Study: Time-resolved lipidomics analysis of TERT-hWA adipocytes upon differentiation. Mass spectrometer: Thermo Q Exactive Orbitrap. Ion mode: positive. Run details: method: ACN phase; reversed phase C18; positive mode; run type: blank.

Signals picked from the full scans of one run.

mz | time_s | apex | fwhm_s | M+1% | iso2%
322.2957 | 1658 | 5.4e4 | 117 | - | -
289.9319 | 1661 | 1.3e5 | 239 | - | -
261.2429 | 1661 | 1.3e5 | 740 | - | -
347.8905 | 1661 | 8.4e4 | 194 | - | -
276.2620 | 1661 | 5.7e4 | 82 | - | -
279.1945 | 1661 | 5.7e4 | 26 | - | -
330.2642 | 1661 | 5.7e4 | 101 | - | -
688.5219 | 1661 | 5.3e4 | 24 | - | -
346.0320 | 1661 | 4.5e4 | 13 | - | -
376.2335 | 1663 | 9.5e4 | 639 | - | -
321.2408 | 1663 | 8.0e4 | 485 | - | -
388.8596 | 1663 | 7.4e4 | 207 | - | -
665.4615 | 1663 | 7.0e4 | 416 | - | -
298.2461 | 1663 | 6.7e4 | 64 | - | -
659.5139 | 1663 | 5.2e4 | 37 | - | -
391.2644 | 1663 | 4.8e4 | 32 | - | -
359.8594 | 1666 | 7.0e4 | 279 | - | -
290.9527 | 1666 | 5.8e4 | 159 | - | -
281.8430 | 1666 | 5.4e4 | 19 | - | -
322.8688 | 1669 | 7.2e4 | 162 | - | -
264.9102 | 1669 | 7.2e4 | 223 | - | -
300.2170 | 1669 | 5.7e4 | 34 | - | -
305.1722 | 1669 | 5.3e4 | 98 | - | -
269.0746 | 1671 | 5.2e4 | 16 | - | -
433.3319 | 1674 | 1.2e5 | 435 | - | -
300.1811 | 1674 | 6.0e4 | 209 | - | -
304.2125 | 1674 | 5.7e4 | 50 | - | -
389.2691 | 1674 | 5.4e4 | 37 | - | -
281.2112 | 1674 | 5.2e4 | 26 | - | -
465.3778 | 1677 | 8.7e4 | 820 | - | -
320.2436 | 1677 | 8.1e4 | 802 | - | -
276.1810 | 1677 | 8.0e4 | 626 | - | -
601.4722 | 1677 | 6.6e4 | 95 | - | -
477.3333 | 1677 | 6.3e4 | 170 | - | -
291.8718 | 1677 | 5.9e4 | 191 | - | -
272.2589 | 1677 | 5.9e4 | 45 | - | -
344.0352 | 1677 | 5.6e4 | 19 | - | -
279.1943 | 1677 | 5.6e4 | 29 | - | -
284.3315 | 1677 | 5.5e4 | 32 | - | -
268.1993 | 1679 | 6.0e4 | 48 | - | -
329.2109 | 1679 | 4.8e4 | 16 | - | -
368.2925 | 1682 | 8.5e4 | 687 | - | -
456.8476 | 1682 | 7.5e4 | 318 | - | -
407.2797 | 1682 | 6.7e4 | 350 | - | -
278.1604 | 1682 | 5.1e4 | 32 | - | -
290.1603 | 1685 | 1.1e5 | 589 | - | -
288.2255 | 1685 | 9.2e4 | 464 | - | -
672.5264 | 1685 | 6.4e4 | 228 | - | -
290.2774 | 1685 | 5.2e4 | 56 | - | -
386.1519 | 1687 | 1.3e5 | 1380 | - | -
273.1391 | 1687 | 5.6e4 | 48 | - | -
586.4537 | 1687 | 4.5e4 | 37 | - | -
256.2639 | 1690 | 1.3e5 | 919 | - | -
305.2526 | 1690 | 1.2e5 | 475 | - | -
299.2584 | 1690 | 9.3e4 | 591 | - | -
524.3961 | 1690 | 6.1e4 | 98 | - | -
585.4766 | 1690 | 5.2e4 | 13 | - | -
390.8564 | 1690 | 5.1e4 | 27 | - | -
364.2571 | 1690 | 5.1e4 | 21 | - | -
405.2641 | 1693 | 7.0e4 | 42 | - | -
538.1464 | 1693 | 6.5e4 | 204 | - | -
328.2485 | 1693 | 4.8e4 | 32 | - | -
352.3063 | 1695 | 1.3e5 | 1063 | - | -
495.8346 | 1695 | 7.4e4 | 321 | - | -
337.1626 | 1695 | 6.9e4 | 889 | - | -
562.5208 | 1698 | 7.8e4 | 637 | - | -
332.8973 | 1698 | 7.4e4 | 286 | - | -
286.2017 | 1698 | 7.0e4 | 772 | - | -
316.2123 | 1698 | 6.5e4 | 366 | - | -
267.2687 | 1698 | 6.1e4 | 82 | - | -
346.0321 | 1698 | 5.9e4 | 37 | - | -
460.3065 | 1698 | 5.7e4 | 130 | - | -
303.2898 | 1701 | 8.9e4 | 682 | - | -
276.1448 | 1701 | 6.8e4 | 361 | - | -
261.1313 | 1701 | 5.7e4 | 138 | - | -
257.2115 | 1701 | 5.2e4 | 21 | - | -
297.2056 | 1701 | 4.6e4 | 32 | - | -
276.2175 | 1703 | 6.9e4 | 167 | - | -
286.1654 | 1703 | 6.1e4 | 37 | - | -
325.2926 | 1703 | 4.9e4 | 16 | - | -
418.2444 | 1703 | 4.8e4 | 16 | - | -
262.1654 | 1706 | 1.2e5 | 945 | - | -
374.3271 | 1706 | 6.8e4 | 308 | - | -
311.2948 | 1706 | 6.7e4 | 172 | - | -
334.2952 | 1706 | 5.4e4 | 29 | - | -
688.5211 | 1706 | 5.3e4 | 13 | - | -
332.8403 | 1708 | 5.7e4 | 66 | - | -
588.5534 | 1708 | 4.5e4 | 34 | - | -
329.2109 | 1708 | 4.4e4 | 19 | - | -
402.3584 | 1714 | 5.7e4 | 40 | - | -
322.2229 | 1714 | 5.0e4 | 53 | - | -
670.8387 | 1714 | 4.9e4 | 13 | - | -
274.1887 | 1716 | 8.3e4 | 746 | - | -
463.1318 | 1716 | 7.1e4 | 215 | - | -
538.1464 | 1716 | 6.5e4 | 244 | - | -
456.2306 | 1716 | 6.3e4 | 191 | - | -
304.1759 | 1719 | 1.1e5 | 746 | - | -
470.8127 | 1719 | 7.6e4 | 289 | - | -
360.2378 | 1719 | 5.9e4 | 34 | - | -
365.1939 | 1719 | 5.2e4 | 24 | - | -
